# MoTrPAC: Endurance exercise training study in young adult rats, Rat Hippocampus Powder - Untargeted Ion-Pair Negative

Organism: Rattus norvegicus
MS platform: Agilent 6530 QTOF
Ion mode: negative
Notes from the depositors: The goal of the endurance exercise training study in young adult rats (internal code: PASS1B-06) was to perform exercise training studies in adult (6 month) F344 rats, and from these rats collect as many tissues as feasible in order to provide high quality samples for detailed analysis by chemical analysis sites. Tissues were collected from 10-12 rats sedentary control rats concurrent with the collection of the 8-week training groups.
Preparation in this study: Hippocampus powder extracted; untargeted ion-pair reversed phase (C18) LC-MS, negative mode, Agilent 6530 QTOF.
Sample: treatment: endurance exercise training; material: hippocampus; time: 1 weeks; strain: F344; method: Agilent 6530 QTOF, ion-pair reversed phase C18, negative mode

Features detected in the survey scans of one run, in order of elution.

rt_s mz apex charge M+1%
807 689.038 2.3e3 - -
807 873.044 1.9e3 1 77
807 607.016 1.5e3 - -
807 937.055 1.4e3 - -
807 664.047 1.4e3 - -
807 642.038 1.3e3 - -
807 832.048 1.2e3 - -
807 951.056 1.1e3 - -
807 599.262 1.1e3 - -
808 767.048 3.3e3 - -
808 811.058 3.2e3 - -
808 555.354 3.1e3 1 33
808 703.043 2.9e3 - -
808 679.034 2.7e3 - -
808 763.041 2.7e3 - -
808 653.032 2.3e3 - -
808 673.041 2.2e3 - -
808 458.239 2.1e3 - -
808 891.055 1.9e3 - -
808 569.023 1.8e3 - -
808 736.058 1.6e3 - -
808 917.065 1.6e3 - -
808 402.296 1.4e3 - -
808 559.024 1.3e3 - -
808 632.033 1.2e3 - -
808 949.060 1.1e3 - -
809 837.051 2.9e3 - -
809 707.039 2.6e3 - -
809 799.051 2.6e3 - -
809 853.053 2.5e3 - -
809 316.921 2.4e3 - -
809 795.047 2.4e3 - -
809 801.049 2.3e3 - -
809 671.045 2.2e3 - -
809 643.039 2.1e3 - -
809 629.042 1.9e3 - -
809 903.050 1.8e3 - -
809 885.058 1.8e3 1 73
809 929.056 1.4e3 - -
809 909.075 1.4e3 - -
809 941.074 1.4e3 - -
809 474.981 1.2e3 - -
809 967.073 1.0e3 - -
810 805.048 3.5e3 1 47
810 827.045 2.6e3 - -
810 729.042 2.6e3 - -
810 815.050 2.5e3 - -
810 845.057 2.5e3 1 53
810 841.048 2.5e3 - -
810 615.035 2.4e3 - -
810 889.056 2.3e3 - -
810 637.032 2.2e3 1 55
810 867.064 2.0e3 - -
810 865.065 1.9e3 - -
810 820.050 1.6e3 - -
810 864.061 1.5e3 - -
810 732.038 1.3e3 - -
810 963.056 1.3e3 - -
811 719.036 3.2e3 - -
811 789.048 3.1e3 - -
811 725.039 3.1e3 - -
811 769.044 3.0e3 - -
811 793.048 3.0e3 - -
811 757.043 2.9e3 - -
811 601.025 2.7e3 1 35
811 785.048 2.7e3 - -
811 677.036 2.6e3 - -
811 843.054 2.5e3 - -
811 849.060 2.4e3 - -
811 821.045 2.4e3 - -
811 593.024 2.3e3 - -
811 589.019 2.0e3 - -
811 631.027 2.0e3 - -
811 625.031 1.9e3 - -
811 901.065 1.8e3 1 66
811 921.063 1.6e3 - -
811 583.023 1.6e3 - -
811 641.038 1.5e3 - -
811 690.051 1.4e3 - -
811 648.041 1.3e3 - -
811 563.024 1.3e3 - -
812 771.046 3.2e3 - -
812 687.036 2.7e3 1 55
812 649.031 2.4e3 - -
812 661.035 2.3e3 - -
812 665.027 2.3e3 1 59
812 859.056 2.2e3 - -
812 673.027 2.1e3 - -
812 613.028 1.9e3 1 62
812 873.057 1.9e3 - -
812 911.060 1.8e3 - -
812 764.048 1.8e3 - -
812 814.054 1.7e3 - -
812 724.047 1.7e3 - -
812 919.057 1.6e3 - -
812 704.045 1.6e3 - -
812 561.023 1.5e3 - -
812 549.011 1.4e3 - -
812 674.046 1.4e3 - -
812 1033.992 1.3e3 - -
812 650.025 1.2e3 - -
812 628.036 1.1e3 - -
812 604.015 1.0e3 - -
813 787.048 3.3e3 - -
813 791.045 3.3e3 - -
813 747.042 3.1e3 - -
813 683.033 3.0e3 1 44
813 693.037 2.8e3 - -
813 691.037 2.6e3 - -
813 659.030 2.4e3 - -
813 749.046 2.3e3 1 76
813 621.024 1.9e3 - -
813 893.056 1.7e3 - -
813 762.042 1.6e3 - -
813 571.021 1.4e3 - -
813 933.064 1.3e3 - -
813 939.069 1.3e3 - -
813 652.043 1.0e3 - -
813 531.012 1.0e3 - -
814 775.044 3.1e3 - -
814 773.045 2.9e3 - -
814 755.041 2.9e3 - -
814 811.052 2.9e3 - -
814 669.030 2.8e3 - -
814 729.033 2.8e3 - -
814 743.041 2.7e3 - -
814 809.040 2.7e3 1 65
814 717.035 2.5e3 1 65
814 831.051 2.5e3 1 74
814 839.049 2.5e3 - -
814 681.026 2.5e3 - -
814 699.038 2.3e3 - -
814 633.028 2.3e3 - -
814 702.051 2.1e3 - -
814 883.061 1.9e3 - -
814 599.014 1.7e3 - -
814 579.026 1.6e3 - -
814 888.065 1.5e3 - -
814 591.023 1.5e3 - -
814 913.067 1.4e3 - -
814 736.043 1.4e3 - -
814 766.058 1.4e3 - -
814 684.028 1.4e3 - -
814 941.059 1.3e3 - -
814 567.017 1.3e3 - -
814 658.042 1.3e3 - -
814 830.041 1.3e3 - -
814 943.066 1.2e3 - -
814 900.064 1.2e3 - -
814 945.056 1.0e3 - -
815 741.042 3.2e3 - -
815 761.043 2.9e3 1 56
815 835.052 2.9e3 1 57
815 779.045 2.9e3 - -
815 805.056 2.8e3 - -
815 737.041 2.8e3 1 71
815 813.050 2.5e3 - -
815 861.054 2.4e3 - -
815 675.029 2.4e3 1 60
815 851.053 2.2e3 - -
815 881.054 2.0e3 - -
815 768.051 2.0e3 - -
815 532.111 1.9e3 - -
815 786.054 1.9e3 - -
815 472.003 1.8e3 - -
815 766.043 1.8e3 - -
815 794.049 1.8e3 - -
815 772.043 1.6e3 - -
815 716.036 1.6e3 - -
815 617.017 1.6e3 - -
815 617.083 1.6e3 - -
815 680.040 1.5e3 - -
815 796.055 1.4e3 - -
815 510.130 1.4e3 - -
815 581.023 1.4e3 - -
815 850.052 1.3e3 - -
815 648.030 1.2e3 - -
815 646.031 1.1e3 - -
816 759.043 3.1e3 - -
816 695.034 3.1e3 - -
816 697.036 3.0e3 - -
816 817.051 2.9e3 - -
816 755.046 2.7e3 - -
816 637.020 2.3e3 - -
816 685.034 2.1e3 1 69
816 692.040 2.1e3 - -
816 788.052 1.9e3 - -
816 836.068 1.8e3 - -
816 667.034 1.8e3 - -
816 732.048 1.7e3 - -
816 722.046 1.7e3 - -
816 595.028 1.7e3 - -
816 915.055 1.6e3 - -
816 609.023 1.6e3 - -
816 848.073 1.5e3 - -
816 860.068 1.3e3 - -
816 912.072 1.3e3 - -
816 898.067 1.3e3 - -
816 850.084 1.1e3 - -
816 541.011 1.0e3 - -
